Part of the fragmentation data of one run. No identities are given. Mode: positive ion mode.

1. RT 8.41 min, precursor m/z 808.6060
104.106,6; 184.072,100; 185.074,10; 381.297,67; 382.302,15; 403.280,5; 447.274,4; 448.147,4; 449.286,11; 453.324,4; 808.605,6

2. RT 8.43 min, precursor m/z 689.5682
174.139,27; 227.956,28; 325.277,27; 332.290,41; 333.290,41; 344.163,27; 378.344,27; 381.296,100; 418.869,28; 516.518,25; 517.506,38; 522.498,26; 530.527,31; 531.544,28; 534.525,63; 548.541,27; 567.472,24; 625.310,26

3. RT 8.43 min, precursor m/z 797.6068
168.079,15; 184.072,100; 185.081,26; 214.876,14; 367.319,18; 368.332,14; 387.289,13; 392.289,15; 393.295,23; 405.297,40; 405.360,13; 443.264,19; 612.567,15; 617.575,13; 655.567,28; 656.564,14; 733.492,13; 795.617,13

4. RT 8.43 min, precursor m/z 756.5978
121.100,21; 168.803,24; 184.072,99; 221.134,21; 264.270,23; 277.177,43; 291.259,27; 351.215,100; 365.300,75; 366.311,25; 367.316,26; 369.224,37; 399.212,21; 431.183,23; 572.465,25; 695.469,24; 696.463,21; 756.588,34

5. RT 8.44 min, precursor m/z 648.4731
104.108,42; 155.003,44; 195.063,47; 212.057,36; 220.930,46; 257.168,100; 258.207,45; 285.210,37; 307.301,57; 325.168,38; 338.120,39; 339.273,41; 354.213,37; 362.170,39; 380.856,39; 429.211,41; 507.432,42; 519.194,41

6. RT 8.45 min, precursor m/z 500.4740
242.250,6; 269.243,5; 282.760,5; 283.262,24; 283.303,5; 284.265,9; 311.294,100; 312.295,29; 498.484,6

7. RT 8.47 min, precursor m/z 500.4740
168.170,7; 186.113,7; 226.951,14; 230.021,6; 234.206,7; 246.227,7; 255.241,6; 256.259,7; 263.185,7; 269.240,8; 272.268,7; 283.263,37; 284.261,10; 302.720,9; 311.293,100; 312.298,28; 349.211,6; 500.474,11

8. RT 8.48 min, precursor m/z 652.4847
132.099,14; 159.119,15; 226.953,13; 228.013,15; 252.130,13; 258.204,14; 260.239,14; 267.259,14; 327.191,14; 340.351,13; 508.451,18; 515.463,14; 541.157,14; 565.333,14; 597.220,22; 600.266,14; 620.501,13; 652.478,100

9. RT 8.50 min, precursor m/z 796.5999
147.120,14; 177.126,15; 184.073,100; 185.080,32; 207.999,15; 214.165,14; 273.259,15; 338.303,23; 359.262,14; 374.303,14; 387.293,16; 389.265,17; 392.284,36; 405.299,79; 406.302,25; 611.526,14; 736.567,20; 794.605,18

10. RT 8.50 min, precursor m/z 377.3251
93.071,37; 145.101,35; 154.998,36; 156.090,46; 157.100,100; 159.115,83; 159.983,49; 175.146,46; 197.107,35; 205.927,34; 222.070,56; 224.146,43; 253.199,44; 267.087,33; 292.158,38; 304.237,42; 307.280,35; 313.331,37

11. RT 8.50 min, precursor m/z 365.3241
83.045,21; 90.976,21; 98.977,30; 119.086,29; 123.014,24; 142.076,29; 145.098,22; 149.022,24; 150.025,23; 157.099,100; 158.111,25; 158.843,38; 159.114,23; 194.766,21; 195.998,22; 221.113,31; 232.920,23; 321.210,22

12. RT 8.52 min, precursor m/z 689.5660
194.020,31; 224.155,32; 237.112,28; 290.271,28; 294.278,39; 514.131,30; 516.469,43; 516.511,68; 517.511,33; 530.521,38; 530.550,29; 534.524,100; 535.533,81; 548.535,38; 549.547,50; 598.809,27; 614.485,33; 686.463,34

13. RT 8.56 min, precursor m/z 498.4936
158.962,65; 207.142,37; 215.226,39; 226.948,60; 228.227,74; 242.247,44; 255.233,35; 283.258,57; 284.270,35; 308.187,51; 311.296,100; 341.221,36; 379.202,36; 438.832,37; 441.260,38; 456.769,37; 495.279,38; 498.493,37

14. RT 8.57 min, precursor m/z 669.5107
129.085,16; 135.122,14; 163.144,24; 164.012,14; 226.950,15; 264.260,14; 285.156,14; 372.335,15; 386.346,15; 387.316,18; 400.381,16; 433.287,16; 455.839,15; 497.460,23; 514.456,100; 515.459,24; 516.468,19; 628.456,16

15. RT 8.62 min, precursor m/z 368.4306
110.057,60; 123.043,90; 154.941,100; 157.102,68; 196.003,80; 265.882,68; 268.258,96; 270.249,74; 306.203,94; 324.684,10; 332.145,70; 362.166,54

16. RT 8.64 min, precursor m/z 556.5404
132.099,11; 160.091,11; 183.891,11; 220.933,17; 256.263,16; 272.267,23; 277.179,12; 283.263,87; 284.264,52; 295.263,12; 300.290,100; 300.702,13; 301.293,25; 318.297,20; 330.885,16; 406.305,12; 489.471,11; 494.489,38

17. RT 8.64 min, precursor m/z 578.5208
135.113,10; 158.968,9; 161.099,10; 177.168,9; 228.921,10; 242.127,9; 272.737,9; 273.111,10; 299.093,8; 300.288,100; 301.295,33; 337.224,11; 367.176,8; 397.366,9; 398.886,10; 424.284,8; 520.245,9; 576.389,13

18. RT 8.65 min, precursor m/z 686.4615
156.038,17; 251.236,13; 325.286,16; 335.248,14; 531.254,14; 532.476,20; 534.525,100; 535.531,46; 536.518,22; 545.526,15; 548.533,59; 548.617,30; 549.482,14; 550.515,17; 634.425,20; 669.601,14; 683.534,26; 684.537,20

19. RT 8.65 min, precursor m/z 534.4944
119.084,6; 185.072,5; 228.229,6; 234.217,5; 244.784,5; 256.262,100; 257.137,6; 257.267,31; 258.264,5; 296.252,6; 298.907,7; 329.139,5; 348.248,6; 391.280,6; 436.386,5; 485.830,5; 506.957,5; 532.305,5

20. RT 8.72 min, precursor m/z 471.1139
65.928,35; 116.055,35; 123.045,36; 128.141,37; 135.000,50; 136.014,38; 139.135,45; 162.939,45; 164.038,40; 165.051,40; 167.001,37; 172.115,100; 174.136,38; 212.228,43; 228.226,35; 242.914,38; 283.165,37; 450.006,41

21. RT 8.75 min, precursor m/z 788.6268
130.086,9; 132.974,10; 168.077,9; 184.072,100; 185.076,16; 226.951,15; 257.268,11; 277.139,15; 277.178,16; 278.144,10; 279.143,11; 305.202,12; 367.321,20; 406.309,15; 534.490,17; 603.481,13; 727.481,13; 786.536,21

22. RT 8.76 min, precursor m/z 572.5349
111.916,8; 144.077,6; 166.093,9; 282.242,8; 283.262,100; 284.272,18; 285.284,14; 311.294,14; 312.332,7; 390.336,7; 480.475,8; 491.224,6; 512.449,7; 547.411,7; 556.505,8; 568.790,7; 569.340,8; 572.532,21

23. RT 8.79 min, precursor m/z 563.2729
121.100,27; 166.139,43; 231.126,34; 288.919,30; 337.185,30; 395.098,28; 435.327,41; 451.227,30; 455.224,28; 501.345,30; 503.249,72; 504.251,46; 504.307,29; 531.236,100; 533.219,29; 560.388,41; 561.412,41; 563.271,100

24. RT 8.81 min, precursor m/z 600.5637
151.069,10; 155.202,10; 159.087,10; 180.106,11; 211.161,10; 256.269,18; 257.256,10; 285.097,10; 294.192,10; 300.289,9; 329.244,19; 334.168,10; 437.314,10; 538.516,22; 597.463,11; 598.384,10; 598.907,12; 600.556,100

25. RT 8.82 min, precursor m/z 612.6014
124.966,8; 215.130,8; 270.966,8; 272.957,10; 283.152,8; 283.258,16; 311.294,100; 312.297,20; 312.323,13; 314.315,8; 329.243,56; 329.285,8; 357.354,9; 462.245,8; 480.781,9; 577.902,9; 610.381,11; 612.596,21

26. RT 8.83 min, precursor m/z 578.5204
104.106,9; 133.114,8; 195.066,11; 197.135,9; 201.163,7; 242.927,8; 253.245,13; 286.727,8; 300.293,20; 308.034,8; 323.224,9; 376.222,8; 392.856,9; 416.886,13; 530.384,9; 575.308,9; 576.894,12; 578.513,100

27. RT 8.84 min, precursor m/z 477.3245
149.064,17; 153.055,100; 171.070,18; 176.121,20; 184.072,19; 204.955,20; 210.932,18; 305.168,34; 324.226,19; 335.281,18; 365.196,46; 417.300,31; 418.304,19; 425.191,17; 430.329,20; 475.297,16; 475.330,16; 477.319,52

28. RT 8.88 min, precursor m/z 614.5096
185.118,8; 204.796,8; 240.984,9; 268.230,9; 283.261,14; 298.307,8; 311.138,10; 311.293,100; 312.324,99; 313.327,42; 314.328,17; 329.242,97; 330.244,15; 382.296,9; 414.996,10; 545.269,9; 598.970,8; 612.598,32

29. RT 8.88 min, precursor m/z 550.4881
121.059,14; 191.191,17; 207.134,16; 242.241,18; 254.247,16; 256.271,16; 267.220,24; 268.225,100; 269.238,18; 316.183,15; 334.268,16; 363.273,14; 382.295,31; 417.374,15; 480.864,19; 506.455,30; 509.277,16; 547.367,16

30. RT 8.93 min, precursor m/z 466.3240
165.159,64; 181.078,62; 226.948,58; 262.914,75; 268.800,72; 318.734,100; 330.245,72; 355.258,68; 356.271,47; 397.343,68; 399.917,64; 400.948,68; 411.258,83; 417.987,62; 429.241,60; 450.357,70; 464.275,89; 464.510,47

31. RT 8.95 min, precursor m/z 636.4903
90.974,8; 140.997,8; 161.016,7; 213.061,6; 226.949,36; 267.181,8; 284.317,7; 311.293,19; 418.873,8; 479.080,6; 492.230,8; 498.467,7; 508.257,7; 600.513,6; 619.034,7; 622.582,8; 634.685,7; 636.483,100

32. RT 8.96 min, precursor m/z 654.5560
117.010,83; 227.965,75; 237.115,77; 258.226,80; 263.194,73; 284.304,90; 292.161,87; 321.313,73; 348.327,75; 353.210,72; 371.887,75; 437.192,75; 448.173,73; 504.475,100; 507.141,88; 520.502,77; 557.467,75; 576.992,78

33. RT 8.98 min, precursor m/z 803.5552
184.073,100; 208.004,7; 226.955,7; 259.135,6; 270.789,7; 310.325,7; 338.303,11; 341.306,9; 367.320,23; 368.322,20; 413.264,44; 414.266,14; 465.367,7; 469.228,6; 617.595,7; 624.808,6; 689.433,6; 746.538,7

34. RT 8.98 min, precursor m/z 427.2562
133.068,33; 145.103,30; 158.967,34; 164.984,39; 178.021,33; 179.001,100; 180.976,45; 194.995,54; 197.010,83; 198.992,29; 210.989,49; 214.987,60; 229.000,56; 230.006,43; 231.014,33; 247.063,41; 248.059,35; 332.268,33

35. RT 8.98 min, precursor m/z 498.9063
90.976,37; 111.114,50; 149.035,44; 151.142,47; 158.962,35; 226.949,36; 227.989,43; 230.250,35; 292.805,50; 300.881,50; 300.999,50; 312.314,40; 389.257,34; 433.197,38; 452.444,35; 464.475,100; 496.506,38; 496.555,38

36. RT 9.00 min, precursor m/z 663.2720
117.092,28; 226.951,70; 476.303,28; 487.265,28; 504.525,32; 516.321,31; 521.510,38; 522.521,100; 523.528,32; 528.481,29; 621.308,72; 622.310,42; 643.293,76; 645.394,30; 648.561,31; 660.507,37; 660.546,45; 661.565,40

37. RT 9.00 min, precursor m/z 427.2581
164.983,57; 179.001,54; 180.976,100; 194.996,75; 195.995,37; 196.972,54; 197.009,89; 197.969,44; 198.991,40; 210.986,39; 213.002,46; 247.061,42; 265.069,43; 281.069,41; 282.072,48; 297.997,31; 329.144,30; 427.254,32

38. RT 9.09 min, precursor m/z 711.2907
93.067,11; 287.243,14; 325.272,22; 339.285,13; 353.296,15; 375.304,15; 556.466,16; 557.471,15; 558.486,12; 572.586,13; 573.502,12; 643.295,100; 644.303,39; 645.304,13; 654.441,41; 655.451,18; 655.497,13; 661.308,17

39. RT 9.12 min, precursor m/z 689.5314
119.082,18; 135.122,20; 156.044,15; 226.952,14; 264.270,18; 326.285,15; 516.482,57; 517.477,41; 530.531,14; 534.487,100; 535.490,38; 536.495,19; 548.541,21; 619.399,14; 644.286,32; 645.297,20; 662.902,16; 685.563,24

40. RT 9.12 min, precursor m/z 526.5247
102.092,20; 142.941,12; 157.804,9; 243.249,10; 248.736,10; 256.266,30; 257.262,15; 269.252,10; 274.276,13; 283.263,100; 284.265,36; 288.292,11; 290.271,10; 297.278,20; 311.295,30; 312.297,12; 357.834,11; 480.471,17

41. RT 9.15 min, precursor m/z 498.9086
90.979,20; 158.963,74; 159.968,23; 212.235,100; 213.242,40; 214.247,27; 226.961,42; 228.229,26; 230.248,27; 240.262,22; 256.260,22; 283.262,30; 311.292,48; 322.859,20; 362.860,20; 367.189,23; 496.506,31; 496.826,24

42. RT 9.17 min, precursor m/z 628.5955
111.118,54; 220.965,61; 226.962,68; 256.258,54; 284.314,53; 311.292,100; 344.302,58; 357.214,72; 413.242,64; 469.370,55; 474.464,58; 474.507,55; 492.479,76; 523.527,71; 625.345,53; 625.629,59; 626.404,66; 626.545,55

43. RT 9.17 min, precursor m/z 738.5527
120.965,69; 164.009,84; 177.162,42; 184.075,100; 271.919,29; 273.222,39; 287.276,37; 363.290,71; 377.264,40; 427.228,70; 580.470,62; 597.527,47; 598.568,44; 599.557,34; 616.528,36; 678.436,48; 695.496,98; 738.542,83

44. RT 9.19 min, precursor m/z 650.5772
115.090,23; 143.107,23; 277.172,23; 290.135,29; 324.139,24; 333.284,22; 339.914,22; 344.316,100; 368.400,28; 376.893,22; 380.811,22; 405.339,23; 469.404,22; 507.505,27; 530.484,35; 553.365,22; 646.884,22; 647.550,22

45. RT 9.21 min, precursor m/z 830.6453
158.965,10; 184.071,43; 187.109,9; 188.164,9; 208.003,10; 213.127,10; 226.952,10; 293.133,11; 311.264,11; 346.328,9; 362.912,15; 563.506,10; 647.597,10; 706.531,9; 773.544,12; 812.589,12; 828.578,20; 830.634,100

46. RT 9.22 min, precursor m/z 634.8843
117.076,11; 158.963,28; 184.068,10; 226.950,100; 227.958,13; 284.297,10; 293.175,9; 299.193,8; 300.167,9; 311.288,11; 324.293,11; 353.206,12; 355.768,8; 362.912,12; 474.845,8; 506.774,9; 563.524,12; 581.861,10

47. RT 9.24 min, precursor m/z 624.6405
187.153,30; 226.949,77; 250.786,31; 311.296,100; 312.255,39; 329.316,34; 340.358,84; 341.313,32; 341.361,30; 350.896,36; 366.895,36; 417.889,30; 487.414,38; 510.398,34; 578.054,30; 592.832,36; 621.372,34; 622.547,33

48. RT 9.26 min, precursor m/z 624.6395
158.960,45; 181.009,39; 216.920,37; 263.117,46; 271.205,44; 300.298,37; 311.236,39; 311.297,100; 312.247,37; 313.296,47; 339.319,50; 340.358,60; 450.813,36; 454.348,51; 503.297,39; 531.507,36; 606.391,41; 621.428,37

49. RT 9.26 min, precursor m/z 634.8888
98.095,15; 118.099,18; 158.966,17; 185.072,15; 207.964,15; 226.952,100; 263.126,13; 284.294,15; 300.167,15; 310.307,13; 360.884,14; 362.927,17; 377.245,15; 381.351,14; 405.272,17; 440.229,19; 562.522,15; 591.593,16

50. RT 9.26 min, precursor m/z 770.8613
104.107,7; 125.001,9; 152.011,8; 184.073,100; 185.081,7; 186.161,7; 226.949,25; 256.255,13; 294.938,7; 362.926,21; 364.251,7; 430.911,18; 468.297,8; 566.893,8; 627.520,8; 708.473,7; 767.569,12; 768.577,10

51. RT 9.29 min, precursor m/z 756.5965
158.963,10; 167.977,19; 171.116,10; 177.992,11; 184.071,100; 205.200,12; 247.264,12; 292.920,11; 364.289,14; 366.306,12; 367.320,17; 392.289,25; 445.310,12; 462.856,12; 600.572,10; 615.575,12; 617.614,11; 753.455,11

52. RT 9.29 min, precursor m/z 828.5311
88.094,22; 130.963,23; 160.922,23; 184.074,82; 293.189,22; 294.938,31; 305.282,22; 417.361,25; 471.112,30; 562.513,24; 647.820,22; 719.458,28; 760.529,100; 760.640,23; 770.505,24; 771.488,24; 773.546,37; 826.554,27

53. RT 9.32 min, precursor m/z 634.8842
90.974,15; 104.108,14; 135.118,16; 141.839,12; 158.965,28; 184.072,12; 226.949,100; 227.955,12; 283.124,17; 294.935,12; 311.285,12; 321.958,16; 362.923,12; 386.245,12; 391.760,14; 480.823,14; 493.479,11; 599.548,13

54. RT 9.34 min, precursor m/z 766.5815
121.109,18; 131.070,18; 184.073,100; 185.076,33; 186.071,19; 194.192,18; 199.168,18; 226.950,71; 362.916,31; 378.269,26; 385.269,45; 389.304,71; 444.311,19; 624.507,25; 626.541,22; 626.619,19; 764.564,20; 766.574,21

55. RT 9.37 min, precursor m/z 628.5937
158.966,6; 249.182,6; 265.286,6; 270.279,6; 300.291,17; 301.299,7; 311.294,11; 312.292,8; 340.353,8; 341.359,8; 372.344,6; 422.775,6; 453.334,6; 562.514,9; 625.629,20; 626.381,6; 626.614,12; 628.586,100

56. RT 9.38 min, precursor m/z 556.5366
149.023,7; 224.069,9; 242.253,8; 256.263,13; 283.263,68; 283.715,8; 284.269,17; 284.301,9; 285.264,8; 311.292,100; 312.301,29; 313.293,14; 440.789,9; 491.269,8; 519.294,8; 520.905,9; 554.368,10; 556.530,25

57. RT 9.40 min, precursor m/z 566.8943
90.976,15; 114.092,19; 158.963,36; 226.951,100; 227.965,32; 228.230,16; 256.220,15; 256.271,14; 282.276,20; 283.264,15; 285.304,15; 310.311,20; 311.295,14; 339.340,14; 438.800,15; 439.729,17; 501.430,15; 565.314,15

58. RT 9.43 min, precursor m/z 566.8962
99.061,15; 105.883,14; 113.998,13; 137.060,17; 142.941,18; 158.961,40; 226.950,100; 256.257,15; 283.258,15; 284.289,14; 311.309,14; 338.351,14; 388.230,14; 415.251,15; 433.363,13; 548.357,21; 563.529,15; 564.370,17

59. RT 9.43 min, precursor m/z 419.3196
133.096,34; 133.826,40; 148.969,28; 149.023,100; 158.958,25; 159.048,42; 174.946,19; 203.225,8; 213.982,38; 215.025,15; 222.930,21; 245.239,4; 255.158,18; 277.136,26; 317.248,35; 417.243,13

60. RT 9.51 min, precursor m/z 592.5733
104.108,20; 173.068,17; 233.224,21; 283.260,100; 290.173,17; 291.238,20; 336.329,95; 337.330,21; 366.903,20; 373.078,18; 461.219,18; 528.374,21; 532.380,23; 589.889,18; 590.062,19; 590.388,29; 591.068,22; 592.566,87

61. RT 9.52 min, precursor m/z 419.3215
93.031,25; 149.020,100; 184.067,24; 208.867,19; 213.805,22; 222.942,16; 313.205,20; 360.175,8; 402.307,15; 403.449,19; 414.907,27; 417.284,27; 417.358,22

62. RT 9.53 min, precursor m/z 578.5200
96.039,34; 226.949,52; 255.225,33; 266.207,45; 267.210,38; 268.224,88; 280.155,36; 296.246,56; 308.911,32; 370.343,35; 382.297,38; 383.296,31; 393.188,34; 409.316,36; 410.319,100; 433.351,36; 533.477,49; 576.573,40

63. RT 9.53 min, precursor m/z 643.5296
149.193,47; 263.227,44; 295.011,47; 296.246,48; 311.287,73; 311.320,51; 312.329,89; 340.342,100; 410.309,58; 431.229,51; 441.293,49; 500.487,89; 501.484,64; 518.492,97; 520.483,63; 625.565,49; 641.416,46; 641.560,47

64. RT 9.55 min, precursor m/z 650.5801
88.029,50; 112.091,46; 226.952,100; 242.920,44; 243.951,44; 246.171,40; 312.367,48; 326.266,45; 339.324,48; 405.328,39; 420.854,59; 507.330,42; 518.483,41; 519.810,44; 647.426,48; 647.551,64; 648.562,71; 648.904,44

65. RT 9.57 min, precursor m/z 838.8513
168.083,23; 184.074,95; 185.077,22; 207.990,36; 226.950,36; 256.258,22; 289.780,24; 331.286,21; 362.921,77; 395.331,20; 407.441,20; 420.328,23; 430.861,25; 430.912,100; 498.891,30; 566.944,30; 637.494,20; 724.974,22

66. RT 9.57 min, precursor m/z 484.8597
104.120,30; 140.139,38; 149.161,27; 158.963,31; 228.789,35; 256.264,44; 275.275,37; 314.201,44; 321.331,34; 337.886,29; 441.294,100; 441.350,50; 442.301,67; 443.316,35; 444.295,38; 450.243,42; 482.273,52; 482.526,34

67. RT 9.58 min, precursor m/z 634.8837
158.962,26; 159.968,6; 226.951,100; 298.025,7; 307.113,7; 311.295,7; 315.249,7; 357.297,6; 362.929,13; 366.898,6; 429.269,14; 430.924,7; 482.273,7; 509.339,7; 544.480,6; 631.478,7; 631.519,8; 632.453,6

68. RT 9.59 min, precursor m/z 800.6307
164.006,25; 184.071,71; 226.948,28; 229.141,14; 284.298,15; 363.288,15; 367.316,23; 417.186,20; 506.331,21; 617.598,20; 642.607,15; 707.309,15; 730.469,15; 745.516,16; 757.540,25; 760.591,14; 798.628,26; 800.625,100

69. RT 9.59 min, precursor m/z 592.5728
108.090,20; 158.960,19; 179.106,17; 181.992,16; 182.108,23; 210.084,18; 282.867,18; 283.261,88; 284.263,16; 336.324,41; 337.329,33; 339.076,18; 368.126,21; 416.386,19; 424.035,16; 454.393,21; 533.596,20; 592.567,100

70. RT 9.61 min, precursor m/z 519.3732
158.963,19; 176.959,22; 178.006,16; 249.930,16; 266.746,17; 308.900,17; 332.341,16; 407.237,52; 408.240,23; 504.520,15; 516.284,16; 516.448,17; 516.515,22; 517.206,16; 517.260,22; 517.367,15; 517.471,38; 519.368,100

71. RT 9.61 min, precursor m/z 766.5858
161.827,24; 184.072,71; 226.950,89; 263.240,27; 280.295,23; 294.944,25; 362.928,37; 378.277,47; 379.278,25; 389.305,100; 390.227,29; 390.308,33; 430.920,44; 626.554,23; 628.537,26; 710.444,31; 763.550,30; 766.580,25

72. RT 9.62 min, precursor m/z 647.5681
158.961,29; 209.079,38; 226.952,100; 230.132,33; 242.927,58; 281.267,31; 296.293,34; 338.343,31; 441.294,31; 472.811,33; 499.463,32; 559.503,32; 576.391,37; 619.539,32; 644.512,45; 644.529,29; 645.455,31; 645.567,30

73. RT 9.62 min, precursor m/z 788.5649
176.906,31; 184.073,75; 198.086,34; 226.956,50; 446.892,34; 458.288,32; 468.345,37; 515.873,31; 578.501,30; 650.512,30; 717.479,50; 784.500,32; 784.617,32; 785.474,40; 785.531,53; 785.621,45; 786.410,34; 786.511,100

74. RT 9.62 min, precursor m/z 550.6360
107.970,42; 208.099,43; 226.951,41; 270.279,87; 279.250,49; 282.282,33; 283.260,43; 297.279,100; 298.306,45; 311.294,66; 312.867,31; 356.252,33; 366.895,32; 400.868,36; 454.902,47; 483.435,45; 505.267,46; 534.556,37

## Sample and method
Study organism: Bryozoan and Tunicates
Instrument: maXis
Preparation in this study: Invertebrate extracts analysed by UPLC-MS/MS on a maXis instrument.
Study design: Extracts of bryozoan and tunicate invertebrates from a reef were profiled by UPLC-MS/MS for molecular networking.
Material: invertebrate extract (bryozoan or tunicate)
Method: UPLC-MS/MS, maXis
Data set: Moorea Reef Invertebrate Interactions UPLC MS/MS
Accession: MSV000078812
